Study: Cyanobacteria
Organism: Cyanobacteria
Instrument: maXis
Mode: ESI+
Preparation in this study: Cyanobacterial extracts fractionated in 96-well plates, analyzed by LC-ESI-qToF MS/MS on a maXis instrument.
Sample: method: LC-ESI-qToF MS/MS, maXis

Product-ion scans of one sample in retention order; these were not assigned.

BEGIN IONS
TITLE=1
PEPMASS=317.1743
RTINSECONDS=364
123.116 18
155.089 19
173.117 17
208.801 19
211.050 18
235.888 18
237.139 17
251.208 17
257.990 20
273.112 20
290.077 17
315.105 24
315.150 23
315.229 100
END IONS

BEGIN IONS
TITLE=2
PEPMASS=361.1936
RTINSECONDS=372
103.990 43
104.045 29
116.995 27
207.078 26
213.158 24
216.104 28
245.113 30
273.197 27
301.141 32
315.192 41
341.213 33
342.207 53
359.186 100
359.215 54
END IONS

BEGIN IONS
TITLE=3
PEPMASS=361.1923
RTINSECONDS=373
116.989 23
173.054 25
215.101 39
216.109 26
231.100 37
245.115 72
257.114 46
320.218 23
341.202 60
342.201 22
343.185 23
343.281 22
359.185 51
359.214 100
END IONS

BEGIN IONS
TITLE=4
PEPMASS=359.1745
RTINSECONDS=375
159.041 13
187.071 14
215.102 12
216.109 24
233.114 13
245.115 100
246.115 12
257.110 42
301.128 12
323.255 21
341.205 56
342.209 16
343.207 15
359.180 28
END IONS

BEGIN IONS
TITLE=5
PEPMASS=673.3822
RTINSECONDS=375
158.830 9
159.078 9
165.087 9
217.124 9
231.094 8
245.112 17
293.339 9
341.203 24
342.208 12
359.216 100
360.222 25
361.235 10
363.248 11
559.415 8
END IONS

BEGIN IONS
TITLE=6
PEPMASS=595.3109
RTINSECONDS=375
95.086 57
178.135 61
183.031 69
199.057 53
279.247 53
280.218 57
303.195 53
313.231 60
335.183 100
369.077 64
439.293 81
486.671 70
509.267 86
593.509 86
END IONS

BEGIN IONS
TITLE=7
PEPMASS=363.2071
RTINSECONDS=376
144.986 15
147.110 14
151.117 17
167.147 17
173.027 16
209.091 16
256.878 15
274.188 14
281.302 15
305.160 17
305.219 15
323.283 14
354.068 15
361.235 100
END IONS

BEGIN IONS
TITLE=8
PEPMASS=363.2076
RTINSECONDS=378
143.085 51
227.035 45
253.075 47
257.114 35
258.114 33
275.161 37
277.062 45
277.175 41
286.313 38
302.088 41
340.724 43
350.043 33
361.106 44
361.230 100
END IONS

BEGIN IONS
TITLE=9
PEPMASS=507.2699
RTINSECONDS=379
139.119 73
140.099 72
171.064 83
173.077 61
198.109 62
210.113 79
211.104 70
220.933 86
243.111 72
319.194 66
421.228 100
467.810 63
487.357 68
505.288 61
END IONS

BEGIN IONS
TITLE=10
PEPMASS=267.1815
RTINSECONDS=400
129.989 27
133.950 25
165.018 25
167.111 25
169.201 25
184.207 100
185.218 41
202.899 25
211.057 39
222.996 29
233.187 28
237.077 28
265.176 35
267.185 24
END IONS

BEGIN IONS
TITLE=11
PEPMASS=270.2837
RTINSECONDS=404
56.043 16
58.915 21
66.957 17
78.078 16
109.100 19
146.119 16
147.081 17
156.096 16
182.200 16
184.207 100
185.237 17
190.943 19
212.204 20
268.264 65
END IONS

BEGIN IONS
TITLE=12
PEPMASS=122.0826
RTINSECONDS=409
94.068 32
95.049 39
103.962 33
105.960 25
106.065 66
107.073 100
108.078 34
END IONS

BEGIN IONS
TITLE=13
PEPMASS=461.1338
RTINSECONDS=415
157.107 6
185.134 5
279.203 7
287.837 6
303.053 6
356.117 100
357.120 36
358.122 18
379.200 5
395.127 5
400.457 6
413.726 6
459.252 8
459.309 6
END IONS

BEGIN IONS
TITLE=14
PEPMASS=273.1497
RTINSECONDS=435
124.118 66
128.953 83
137.139 60
143.995 63
145.110 86
162.907 61
190.878 61
194.200 67
195.211 60
212.207 67
215.967 60
230.218 100
244.965 83
254.747 73
END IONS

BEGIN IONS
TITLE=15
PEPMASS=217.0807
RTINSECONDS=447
95.049 55
111.117 42
134.085 68
182.118 46
215.023 45
215.089 100
215.124 36
END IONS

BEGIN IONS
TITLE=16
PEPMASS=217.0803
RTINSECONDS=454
85.114 62
109.103 57
123.081 48
136.081 47
143.089 83
153.094 53
164.107 66
165.140 53
176.993 53
179.115 63
182.119 100
184.119 54
211.206 51
212.219 59
END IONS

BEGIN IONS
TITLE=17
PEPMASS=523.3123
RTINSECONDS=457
172.098 10
193.197 12
207.100 10
273.181 100
274.179 37
275.179 11
278.211 11
343.123 11
399.344 12
443.311 11
472.328 10
481.095 10
518.411 11
521.393 12
END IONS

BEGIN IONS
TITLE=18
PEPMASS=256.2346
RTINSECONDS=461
162.971 79
165.898 75
167.107 76
170.863 70
179.086 75
179.174 83
181.118 70
208.997 84
212.899 100
214.225 81
214.925 90
223.046 71
254.129 95
254.224 73
END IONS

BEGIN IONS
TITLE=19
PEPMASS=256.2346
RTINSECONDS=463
93.092 65
102.093 74
111.117 81
149.133 81
153.135 93
165.135 100
173.050 67
186.185 96
197.017 72
214.129 94
214.913 76
235.913 91
239.102 72
240.270 78
END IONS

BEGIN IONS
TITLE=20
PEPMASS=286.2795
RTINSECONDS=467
126.869 54
129.951 78
132.085 75
146.072 61
199.136 58
210.048 62
214.979 50
229.073 53
230.156 53
243.124 70
247.895 54
267.160 51
268.302 51
284.323 100
END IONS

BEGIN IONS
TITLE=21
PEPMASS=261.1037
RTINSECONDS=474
109.103 79
123.118 59
128.073 75
130.083 65
162.940 100
198.011 74
221.133 66
232.923 65
257.794 57
259.079 62
259.117 60
259.168 68
259.199 88
259.281 97
END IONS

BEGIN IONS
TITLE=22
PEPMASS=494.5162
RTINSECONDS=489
90.977 52
141.050 54
158.964 47
162.089 48
220.941 100
226.954 78
288.918 75
317.087 48
404.761 57
409.262 48
443.205 53
451.192 62
491.292 54
491.331 49
END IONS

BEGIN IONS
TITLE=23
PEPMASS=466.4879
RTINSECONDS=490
102.066 73
280.303 67
283.175 76
311.949 71
327.939 73
330.926 100
341.908 95
342.339 68
415.023 89
444.228 68
463.286 75
463.778 97
463.910 70
464.303 68
END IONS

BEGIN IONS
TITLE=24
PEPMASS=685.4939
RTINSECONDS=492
354.277 100
355.280 37
356.289 9
388.256 4
682.443 4
683.432 18
END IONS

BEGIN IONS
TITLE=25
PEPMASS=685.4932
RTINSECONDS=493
354.277 100
355.277 26
356.281 9
683.437 8
END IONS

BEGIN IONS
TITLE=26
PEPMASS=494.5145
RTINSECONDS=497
163.000 69
215.134 65
226.953 95
288.919 100
347.302 59
355.141 59
362.920 69
402.856 60
413.258 64
417.289 55
426.038 63
457.297 58
491.417 63
492.790 61
END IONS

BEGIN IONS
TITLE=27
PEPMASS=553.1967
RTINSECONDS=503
109.105 20
172.068 24
200.102 25
226.948 20
234.931 24
350.894 22
419.184 30
445.233 22
483.282 22
489.271 23
505.191 20
507.108 21
516.254 24
551.349 100
END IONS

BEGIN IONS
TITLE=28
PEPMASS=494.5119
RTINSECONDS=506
133.093 29
158.960 35
161.091 29
177.117 31
226.951 52
240.268 36
263.083 28
270.308 26
288.925 100
356.933 25
362.208 29
400.321 31
492.138 25
492.373 32
END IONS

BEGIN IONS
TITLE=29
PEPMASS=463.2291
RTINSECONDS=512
129.988 89
140.959 78
194.938 80
237.290 98
312.005 75
354.267 98
395.234 95
429.254 73
441.014 85
460.262 71
460.301 100
460.792 76
461.267 89
461.309 71
END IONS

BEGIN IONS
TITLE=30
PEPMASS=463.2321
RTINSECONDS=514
62.981 90
106.069 72
125.057 100
243.292 88
256.008 88
282.859 85
325.162 67
345.064 71
360.242 86
393.198 83
395.095 72
409.196 76
416.149 69
426.265 79
END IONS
